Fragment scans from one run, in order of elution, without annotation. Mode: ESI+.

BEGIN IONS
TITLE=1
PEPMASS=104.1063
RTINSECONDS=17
104.1065 100
87.0427 12
86.0600 5
END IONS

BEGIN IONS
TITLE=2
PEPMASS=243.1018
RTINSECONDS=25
243.0987 100
189.0520 53
159.0434 22
201.0524 21
131.0479 20
229.0884 18
185.0611 17
214.0589 16
193.0008 14
213.0563 13
END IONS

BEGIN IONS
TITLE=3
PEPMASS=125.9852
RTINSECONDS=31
84.9590 100
102.9693 18
84.9219 6
78.9956 4
END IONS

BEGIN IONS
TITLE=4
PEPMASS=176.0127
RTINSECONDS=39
106.9904 100
156.9589 65
160.0791 65
125.0010 61
133.9426 43
147.0395 43
159.9690 39
124.9662 37
END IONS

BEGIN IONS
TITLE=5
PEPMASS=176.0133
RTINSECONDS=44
156.9609 100
176.0161 75
117.9455 49
124.0368 48
128.0620 33
145.9557 30
106.9874 27
122.0144 27
171.0327 26
170.9509 23
END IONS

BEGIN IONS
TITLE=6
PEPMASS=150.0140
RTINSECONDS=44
150.0130 100
84.9592 33
146.0304 23
132.0029 20
141.9699 14
103.9921 14
104.0483 13
105.0382 11
118.0217 9
134.0954 9
END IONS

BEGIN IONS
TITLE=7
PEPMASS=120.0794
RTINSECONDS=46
120.0788 100
78.9849 11
102.0559 7
93.0654 6
103.0165 6
96.9921 5
91.0542 5
114.9897 5
END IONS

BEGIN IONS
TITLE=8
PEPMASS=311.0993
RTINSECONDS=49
251.0678 100
269.0803 45
83.0181 24
230.9353 21
248.8660 14
257.7093 14
279.0149 14
296.8923 14
251.0387 13
294.9168 13
END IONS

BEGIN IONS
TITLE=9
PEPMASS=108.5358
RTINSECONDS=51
98.5112 100
98.4906 13
96.0080 4
END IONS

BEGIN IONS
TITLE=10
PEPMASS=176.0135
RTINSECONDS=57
125.0060 100
156.9623 97
173.9669 91
170.0380 80
119.0486 74
150.0098 57
END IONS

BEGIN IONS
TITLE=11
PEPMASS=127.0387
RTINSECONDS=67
84.9601 100
127.0367 85
116.0369 8
122.9917 7
102.9662 6
120.9798 5
END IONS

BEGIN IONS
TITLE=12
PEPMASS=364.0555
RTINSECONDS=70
127.0379 100
105.0324 38
364.0602 18
197.0097 8
241.1081 7
161.0095 6
240.9877 6
128.0405 6
325.0250 5
181.0027 5
END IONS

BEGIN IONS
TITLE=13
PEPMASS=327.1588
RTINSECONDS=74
327.1573 100
297.1136 27
271.0911 23
285.1135 23
274.0769 14
283.0647 14
255.0658 12
227.0721 12
85.0273 11
206.9949 11
END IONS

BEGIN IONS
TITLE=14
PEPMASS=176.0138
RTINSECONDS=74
147.0463 100
152.0068 75
144.0610 62
151.9525 62
145.0275 58
163.9626 51
145.9445 49
161.0343 45
98.9693 38
124.0102 38
END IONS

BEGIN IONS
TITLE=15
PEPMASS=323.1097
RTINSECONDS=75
234.1120 100
177.0553 76
145.0305 28
241.0463 18
281.0759 18
133.0467 18
298.1406 17
171.0451 16
235.1153 16
305.1928 16
END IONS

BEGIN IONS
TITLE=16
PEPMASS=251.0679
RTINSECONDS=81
251.0660 100
234.9579 22
217.1921 18
105.0255 16
176.2018 15
106.0201 14
222.0734 14
232.0303 14
214.0990 13
104.0508 13
END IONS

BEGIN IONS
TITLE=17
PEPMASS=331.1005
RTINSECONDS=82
331.1030 100
105.0314 76
106.0331 19
149.0619 14
168.0538 13
203.0799 13
280.0703 13
201.0942 13
150.0646 12
183.0484 10
END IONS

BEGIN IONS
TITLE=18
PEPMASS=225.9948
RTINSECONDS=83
175.0360 100
187.0403 42
147.0422 29
173.0572 28
159.0416 23
189.0552 21
155.0793 20
168.9915 17
212.8057 14
203.0544 14
END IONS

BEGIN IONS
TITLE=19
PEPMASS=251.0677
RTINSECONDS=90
251.0704 100
234.9478 35
239.0707 16
229.0884 15
164.0383 15
235.9432 13
205.0196 12
221.0307 12
240.1074 10
156.0462 9
END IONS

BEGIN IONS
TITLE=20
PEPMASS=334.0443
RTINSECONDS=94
105.0323 100
297.0575 18
106.0360 11
177.0073 7
334.0401 4
251.0594 4
239.0028 3
149.0583 3
197.0099 3
298.0717 3
END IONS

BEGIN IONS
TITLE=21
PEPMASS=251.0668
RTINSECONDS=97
251.0641 100
248.0399 36
127.0399 33
234.9437 17
239.0331 14
208.1433 13
221.0226 13
226.9631 12
137.0161 11
228.9984 11
END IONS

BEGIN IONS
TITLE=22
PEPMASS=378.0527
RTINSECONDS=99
105.0327 100
218.1174 82
337.0513 29
378.0511 28
247.0116 24
174.0905 23
173.0842 23
127.0437 18
373.0475 18
344.0712 18
END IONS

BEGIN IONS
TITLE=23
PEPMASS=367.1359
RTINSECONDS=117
367.1318 100
207.0637 39
263.1205 37
317.0695 24
351.1347 23
365.1422 19
175.0381 19
323.0389 17
326.0341 17
160.0967 16
END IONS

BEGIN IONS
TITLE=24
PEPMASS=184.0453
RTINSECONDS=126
159.9688 100
141.9549 35
170.0390 29
131.9737 26
97.9690 19
161.0460 14
182.0439 14
179.0469 14
128.0664 13
152.0318 10
END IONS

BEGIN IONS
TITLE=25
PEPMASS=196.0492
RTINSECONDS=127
170.0405 100
179.0477 54
161.0380 51
193.0555 44
192.9812 27
152.0288 23
147.0373 15
174.9734 14
133.0425 14
182.0506 14
END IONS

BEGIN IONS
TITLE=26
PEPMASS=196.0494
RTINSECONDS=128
161.0368 100
170.0437 85
179.0495 35
173.0412 26
182.0486 25
174.9729 20
193.0567 17
128.0628 16
156.0109 14
184.0525 13
END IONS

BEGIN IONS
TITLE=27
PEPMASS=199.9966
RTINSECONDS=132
199.9970 100
176.9790 61
158.0007 39
175.9718 23
181.9821 18
153.1249 17
194.0101 16
176.0448 15
184.1040 15
169.9471 13
END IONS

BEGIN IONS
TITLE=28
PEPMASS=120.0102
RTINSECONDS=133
120.0100 100
78.9845 33
96.9947 31
97.9946 18
115.0044 9
79.0465 6
END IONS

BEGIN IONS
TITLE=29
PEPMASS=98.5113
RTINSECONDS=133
98.5112 100
96.0099 28
89.5044 18
87.0030 13
90.9462 12
END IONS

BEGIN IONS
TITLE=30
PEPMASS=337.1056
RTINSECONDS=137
337.1044 100
314.1029 23
305.0975 13
312.9326 10
91.0530 8
294.9119 8
305.2585 7
129.0615 6
195.0040 6
116.9879 6
END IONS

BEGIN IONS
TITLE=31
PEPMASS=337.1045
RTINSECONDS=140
337.1013 100
312.9344 14
274.9444 7
91.0486 6
261.8762 6
262.0814 6
251.0645 6
308.9077 5
163.0406 5
236.0428 5
END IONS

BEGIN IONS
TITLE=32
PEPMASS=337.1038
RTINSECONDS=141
337.1042 100
207.0697 8
305.0914 6
331.9380 5
329.9278 5
177.0528 5
260.9144 4
83.0502 4
135.0782 4
231.0181 4
END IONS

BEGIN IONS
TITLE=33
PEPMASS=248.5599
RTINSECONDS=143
151.0399 100
237.0531 53
246.0563 50
203.0240 46
161.0147 22
152.0375 19
124.9900 12
177.0077 12
199.0670 11
87.0075 10
END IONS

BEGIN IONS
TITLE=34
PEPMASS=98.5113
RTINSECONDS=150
87.0039 100
96.0083 58
77.9952 56
95.0166 56
86.0047 20
END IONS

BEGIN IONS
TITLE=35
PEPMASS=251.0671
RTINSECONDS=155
251.0644 100
234.9459 16
207.0656 16
187.0731 14
249.1111 12
235.9221 11
141.0537 11
229.0740 10
232.9290 10
172.9780 10
END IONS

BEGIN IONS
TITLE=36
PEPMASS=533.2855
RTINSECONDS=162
207.0641 100
533.2855 56
175.0379 29
147.0444 17
369.1176 17
160.0765 14
208.0723 12
177.0558 12
145.0272 11
530.1350 9
END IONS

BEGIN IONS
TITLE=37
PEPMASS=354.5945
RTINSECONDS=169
343.0872 100
334.0808 83
325.0783 78
153.0192 66
303.0842 61
177.0530 23
343.0455 21
237.0209 17
259.0596 15
145.0514 12
END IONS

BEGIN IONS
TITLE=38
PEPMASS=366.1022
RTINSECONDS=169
343.0866 100
334.0821 66
325.0772 50
303.0857 47
153.0175 38
177.0543 24
344.0876 9
219.0178 8
304.0916 8
237.0281 7
END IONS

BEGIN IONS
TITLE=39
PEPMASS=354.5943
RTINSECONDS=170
343.0885 100
325.0756 62
334.0833 53
303.0858 39
153.0187 36
177.0545 21
344.0894 17
304.0820 13
286.0484 12
158.9997 12
END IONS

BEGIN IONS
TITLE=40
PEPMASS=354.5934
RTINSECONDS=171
334.0839 100
343.0837 99
303.0849 78
153.0167 37
177.0539 36
325.0772 36
261.0538 21
349.0579 18
352.0926 18
333.1264 16
END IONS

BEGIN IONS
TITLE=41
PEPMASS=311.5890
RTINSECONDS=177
222.0281 100
204.0140 36
186.0077 34
307.0945 26
265.0835 21
158.0115 19
240.0380 17
250.0609 16
227.0412 14
293.0863 14
END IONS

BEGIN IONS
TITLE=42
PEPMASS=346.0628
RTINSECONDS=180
324.0696 100
346.0621 83
332.0532 82
333.0670 65
81.0303 58
237.0233 57
219.0184 54
262.0611 48
125.0577 47
325.1020 41
END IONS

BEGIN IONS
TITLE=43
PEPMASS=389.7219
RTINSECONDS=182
389.7214 100
375.7254 16
86.0950 10
381.2059 8
340.2067 8
354.2115 7
130.0635 5
254.1614 5
351.2107 5
341.2195 5
END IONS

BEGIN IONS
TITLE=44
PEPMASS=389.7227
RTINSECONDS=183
389.7231 100
159.0897 11
354.2043 8
388.1640 7
259.2165 7
376.7301 7
86.0924 6
371.1515 6
376.2218 6
254.1616 6
END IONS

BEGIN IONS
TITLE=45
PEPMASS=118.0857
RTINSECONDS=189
118.0845 100
102.0135 9
END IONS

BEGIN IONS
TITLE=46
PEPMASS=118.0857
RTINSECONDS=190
118.0854 100
78.9837 5
END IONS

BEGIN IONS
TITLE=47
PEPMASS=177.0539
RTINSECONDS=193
177.0573 100
145.0258 55
174.0619 15
117.0287 15
157.9781 15
131.0017 10
END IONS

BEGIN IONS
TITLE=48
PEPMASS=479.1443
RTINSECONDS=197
251.0681 100
269.0817 28
318.0916 16
252.0681 9
177.1621 8
149.0249 8
249.0600 8
355.0787 7
289.0530 6
149.0626 6
END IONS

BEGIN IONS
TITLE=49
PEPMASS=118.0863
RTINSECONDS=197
118.0843 100
96.9958 10
END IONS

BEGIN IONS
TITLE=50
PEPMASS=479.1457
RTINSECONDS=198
251.0671 100
269.0797 31
458.1151 15
252.0703 12
207.0635 11
270.0813 10
303.0770 7
380.1189 7
252.1627 6
274.0676 6
END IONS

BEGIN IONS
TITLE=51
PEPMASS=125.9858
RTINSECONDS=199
84.9593 100
120.9788 12
85.9567 10
102.9619 9
84.9346 8
78.9973 6
116.9656 5
END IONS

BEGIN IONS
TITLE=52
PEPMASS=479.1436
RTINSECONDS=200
251.0670 100
269.0780 27
252.0715 26
147.0445 20
177.0550 17
458.1194 14
147.9175 13
243.0501 12
458.0715 12
131.0482 11
END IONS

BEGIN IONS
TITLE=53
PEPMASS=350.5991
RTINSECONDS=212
315.0822 100
325.1018 35
272.0592 29
281.0650 28
158.9926 25
203.0230 24
307.1021 23
324.0848 16
293.0776 16
177.0103 15
END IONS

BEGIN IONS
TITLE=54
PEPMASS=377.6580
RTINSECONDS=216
377.6582 100
368.6532 13
362.6534 7
359.6525 5
370.6534 3
363.6550 2
346.6659 2
355.1425 2
369.1552 2
213.0619 2
END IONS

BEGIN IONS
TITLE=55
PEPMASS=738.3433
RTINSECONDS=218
738.3413 100
736.3484 14
605.2807 11
207.0667 11
377.6522 10
692.3374 9
708.3337 9
720.3531 8
229.0849 8
736.2868 7
END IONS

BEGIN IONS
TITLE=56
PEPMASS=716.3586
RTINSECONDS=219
716.3622 100
688.3785 17
369.1760 16
282.1391 15
207.0647 12
482.2583 11
229.0828 11
351.1693 10
713.1743 10
629.3199 10
END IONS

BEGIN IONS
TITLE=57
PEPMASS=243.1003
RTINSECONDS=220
243.0974 100
189.0526 54
131.0468 43
173.0586 13
211.9526 11
218.0643 10
226.0216 10
201.0147 9
159.0456 9
218.9616 8
END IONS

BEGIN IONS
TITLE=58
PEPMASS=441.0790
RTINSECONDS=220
441.0833 100
394.3607 11
233.0502 11
322.0888 11
390.9036 9
304.0495 9
365.0871 9
283.1308 9
288.0930 9
352.6763 8
END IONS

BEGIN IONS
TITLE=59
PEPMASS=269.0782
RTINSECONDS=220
105.0331 100
178.9966 16
239.0231 14
197.0110 13
152.0672 11
182.0548 11
265.9095 10
217.8749 9
215.0235 9
237.0594 9
END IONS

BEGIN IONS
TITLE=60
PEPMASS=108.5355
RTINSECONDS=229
87.0088 100
96.0081 69
86.9942 43
93.9307 39
98.9016 27
END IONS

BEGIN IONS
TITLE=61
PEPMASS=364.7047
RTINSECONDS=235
86.0954 100
136.0762 37
98.0646 25
363.1789 21
86.0750 21
327.1920 17
334.9121 16
298.8739 15
123.0902 12
167.0838 12
END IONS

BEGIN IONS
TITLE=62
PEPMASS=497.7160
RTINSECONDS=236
383.6773 100
384.1780 59
384.6777 26
376.1464 8
385.1782 6
267.0958 6
375.1375 5
453.6528 4
207.0628 4
384.1371 3
END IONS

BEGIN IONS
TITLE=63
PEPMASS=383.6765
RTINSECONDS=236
383.6763 100
374.6696 12
375.1758 4
368.6738 4
369.6744 2
313.1373 2
369.1707 2
280.0923 1
239.1034 1
320.0520 1
END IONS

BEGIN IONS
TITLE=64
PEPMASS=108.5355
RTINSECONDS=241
87.0034 100
77.9981 33
99.0095 28
105.0144 23
90.9478 22
94.9997 8
END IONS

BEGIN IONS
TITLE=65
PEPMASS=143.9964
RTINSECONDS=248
122.0180 100
84.9604 37
125.0997 36
105.0140 32
120.0260 26
98.0558 17
END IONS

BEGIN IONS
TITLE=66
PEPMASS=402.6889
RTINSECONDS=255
402.6903 100
130.0643 11
170.0589 3
360.1801 2
339.1508 2
338.1581 2
389.1942 2
388.6955 2
353.1603 2
330.1605 2
END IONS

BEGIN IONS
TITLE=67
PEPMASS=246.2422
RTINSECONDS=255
246.2453 100
189.0531 31
190.0591 16
229.0802 13
205.8480 12
203.0641 10
131.0477 10
126.0462 9
88.0772 9
169.0313 8
END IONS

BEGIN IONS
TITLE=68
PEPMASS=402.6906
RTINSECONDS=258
402.6905 100
130.0650 11
177.0523 8
371.1038 6
314.9985 5
339.1607 5
274.0876 5
375.0684 5
159.0550 5
321.1681 5
END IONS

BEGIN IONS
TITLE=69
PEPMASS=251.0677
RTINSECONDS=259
251.0705 100
232.9342 12
216.9390 10
217.1258 10
229.9594 10
222.0149 9
233.9310 8
200.9431 7
217.0004 7
139.0431 6
END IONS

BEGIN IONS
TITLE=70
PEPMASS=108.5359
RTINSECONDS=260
87.0047 100
96.0088 37
105.0123 26
END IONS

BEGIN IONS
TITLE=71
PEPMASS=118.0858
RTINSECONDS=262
118.0846 100
115.5005 8
85.0402 5
END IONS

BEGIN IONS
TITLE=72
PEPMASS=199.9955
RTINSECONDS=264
176.9792 100
199.9962 53
176.0150 37
138.0165 30
106.9900 27
174.9719 22
194.9875 19
173.0401 16
161.1384 14
196.1571 14
END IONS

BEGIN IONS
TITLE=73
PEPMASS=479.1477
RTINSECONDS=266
251.0663 100
269.0777 28
252.0705 10
418.3370 10
121.0239 10
420.2327 9
353.8661 9
358.3621 8
372.1254 8
449.0867 8
END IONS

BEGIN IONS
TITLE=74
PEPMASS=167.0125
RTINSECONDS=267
143.9936 100
125.9862 44
84.9563 37
124.0894 14
165.0313 9
102.9682 8
142.9719 7
134.9424 6
162.0042 5
END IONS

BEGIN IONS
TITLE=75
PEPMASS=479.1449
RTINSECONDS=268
251.0675 100
269.0779 24
252.0749 16
329.6673 12
476.1685 11
292.0896 11
270.0888 10
404.8325 8
272.2231 7
301.0742 7
END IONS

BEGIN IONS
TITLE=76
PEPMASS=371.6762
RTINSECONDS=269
371.6759 100
349.6629 11
327.6510 10
360.0822 8
327.1580 8
131.0479 8
253.9340 7
333.9846 6
343.1277 6
291.0897 6
END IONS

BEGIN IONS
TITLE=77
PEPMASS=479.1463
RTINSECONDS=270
251.0695 100
269.0786 33
252.0713 27
361.8462 18
367.9052 14
266.0615 10
455.7953 10
365.1530 9
434.8255 9
385.1017 8
END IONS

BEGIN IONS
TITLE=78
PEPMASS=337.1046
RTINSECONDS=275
337.1001 100
294.9185 13
315.0968 13
108.0447 10
195.0587 10
213.9078 9
229.0922 9
298.0071 8
333.0885 7
274.9940 6
END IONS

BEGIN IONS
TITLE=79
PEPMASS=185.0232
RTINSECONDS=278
170.0407 100
161.0364 79
152.0300 25
161.0118 23
124.0397 18
152.1375 16
142.9861 15
172.9682 15
159.9778 14
173.0813 14
END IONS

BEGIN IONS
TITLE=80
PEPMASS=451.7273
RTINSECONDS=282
451.7274 100
232.1115 5
381.1846 5
304.1571 5
388.9001 5
416.2234 4
275.1259 4
437.7297 4
352.6730 3
341.1849 3
END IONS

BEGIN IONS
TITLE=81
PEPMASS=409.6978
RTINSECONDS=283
409.6975 100
130.0646 10
395.6998 2
345.1664 2
360.1832 2
396.1959 1
374.1771 1
370.8890 1
299.1040 1
246.0777 1
END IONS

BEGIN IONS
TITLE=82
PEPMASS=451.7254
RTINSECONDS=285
451.7272 100
402.7054 11
403.2035 8
345.6626 6
318.1407 5
438.2448 5
438.7289 4
218.0994 4
150.0644 4
352.6681 4
END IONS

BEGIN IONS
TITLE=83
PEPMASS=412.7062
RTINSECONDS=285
410.1993 100
410.6995 30
130.0630 11
412.7068 8
409.6995 7
411.2006 6
388.8897 3
170.0589 3
396.1973 3
410.1193 2
END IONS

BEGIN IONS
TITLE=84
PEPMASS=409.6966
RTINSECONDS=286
409.6977 100
388.8912 8
370.8838 6
130.0641 5
195.0514 3
351.0341 3
406.9039 3
290.8916 3
378.1551 3
181.0858 3
END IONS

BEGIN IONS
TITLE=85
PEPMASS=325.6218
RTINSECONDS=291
271.0930 100
239.0692 77
302.0871 74
200.9499 59
227.0713 49
236.0264 46
306.3491 43
220.1336 40
266.0497 40
315.0968 36
END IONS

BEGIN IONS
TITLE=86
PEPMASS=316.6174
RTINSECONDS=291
282.0948 100
149.0618 33
273.0912 15
284.0964 10
215.0813 10
259.0937 9
261.0940 9
285.0985 9
152.0603 8
283.1166 8
END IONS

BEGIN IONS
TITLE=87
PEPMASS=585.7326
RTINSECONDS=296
585.7282 100
130.0644 13
159.0927 5
338.1176 5
521.7120 5
499.1661 4
517.2140 4
415.1905 4
417.7835 4
519.5493 4
END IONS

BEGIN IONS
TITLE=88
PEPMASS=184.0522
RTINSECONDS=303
170.0429 100
159.9689 80
142.9802 59
113.9608 44
141.9594 44
172.9634 38
131.9691 37
179.0443 37
84.9603 33
161.9932 29
END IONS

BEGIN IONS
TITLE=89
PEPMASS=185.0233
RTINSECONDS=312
161.0356 100
170.0413 82
179.0467 41
182.0514 37
155.0810 32
158.9782 28
180.0124 25
142.0480 22
97.9698 19
134.9977 19
END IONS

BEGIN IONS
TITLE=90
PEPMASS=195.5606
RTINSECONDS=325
170.0432 100
161.0362 73
193.0578 48
179.0454 44
182.0501 36
152.0295 29
174.9720 15
135.0439 13
153.0699 13
184.0475 10
END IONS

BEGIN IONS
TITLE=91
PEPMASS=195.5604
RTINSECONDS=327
170.0430 100
161.0361 84
193.0556 39
179.0489 16
174.9698 13
139.0811 10
182.0488 10
163.0381 10
165.0675 9
112.0859 8
END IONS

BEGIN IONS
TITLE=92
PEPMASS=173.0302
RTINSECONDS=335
150.0119 100
161.0372 26
132.0030 18
168.0207 13
161.0141 12
170.0371 11
156.9586 10
122.0181 9
131.9286 8
126.9973 5
END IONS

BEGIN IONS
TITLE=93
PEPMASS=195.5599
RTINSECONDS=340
170.0424 100
161.0356 55
193.0552 31
179.0453 26
173.0419 20
135.0440 18
152.0297 14
172.0390 13
172.1133 10
128.0597 9
END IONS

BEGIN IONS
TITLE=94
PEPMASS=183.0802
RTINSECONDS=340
105.0333 100
183.0783 82
170.0440 56
159.9678 23
161.0350 22
179.0373 22
177.0464 18
113.9611 16
151.0449 15
177.9785 15
END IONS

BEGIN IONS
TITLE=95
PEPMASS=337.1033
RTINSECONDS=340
337.1035 100
312.9225 10
229.0823 10
316.9170 9
195.0585 9
261.0741 7
302.8762 7
305.0247 7
320.8682 7
215.2459 6
END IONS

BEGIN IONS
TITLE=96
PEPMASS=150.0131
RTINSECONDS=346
150.0139 100
117.0264 13
110.0695 10
132.0054 8
128.0594 6
111.0752 5
128.0181 5
END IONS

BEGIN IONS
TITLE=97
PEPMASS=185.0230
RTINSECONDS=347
170.0419 100
152.0336 25
161.0356 25
179.0461 17
182.0524 17
115.0521 17
118.9404 15
133.0408 15
162.9736 15
176.0645 15
END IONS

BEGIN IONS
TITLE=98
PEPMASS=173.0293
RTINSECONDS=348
150.0140 100
170.0395 23
161.0317 17
158.0176 12
146.9850 12
132.0351 11
106.0173 9
137.0235 9
108.9959 8
132.0005 8
END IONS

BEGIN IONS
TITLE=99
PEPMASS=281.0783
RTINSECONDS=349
281.0822 100
75.0352 14
95.0687 10
239.9405 10
212.8592 10
269.9240 10
247.0669 9
258.0663 9
217.9663 9
251.1241 9
END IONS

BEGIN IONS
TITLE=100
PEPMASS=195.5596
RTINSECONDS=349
170.0432 100
193.0616 79
161.0348 75
152.0272 23
173.0438 23
179.0455 22
135.0411 22
174.9731 15
161.1493 14
162.0346 13
END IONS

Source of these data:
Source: Citrus sinensis
MS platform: maXis 4G
Preparation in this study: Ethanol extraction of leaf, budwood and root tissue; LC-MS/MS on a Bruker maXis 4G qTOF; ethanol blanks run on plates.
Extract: ethanol
Setting: orchard grove
Genotype: rootstock Swingle
Health: Sick
Disease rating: 5
Material: Budwood
Strain: Valencia scion
Study: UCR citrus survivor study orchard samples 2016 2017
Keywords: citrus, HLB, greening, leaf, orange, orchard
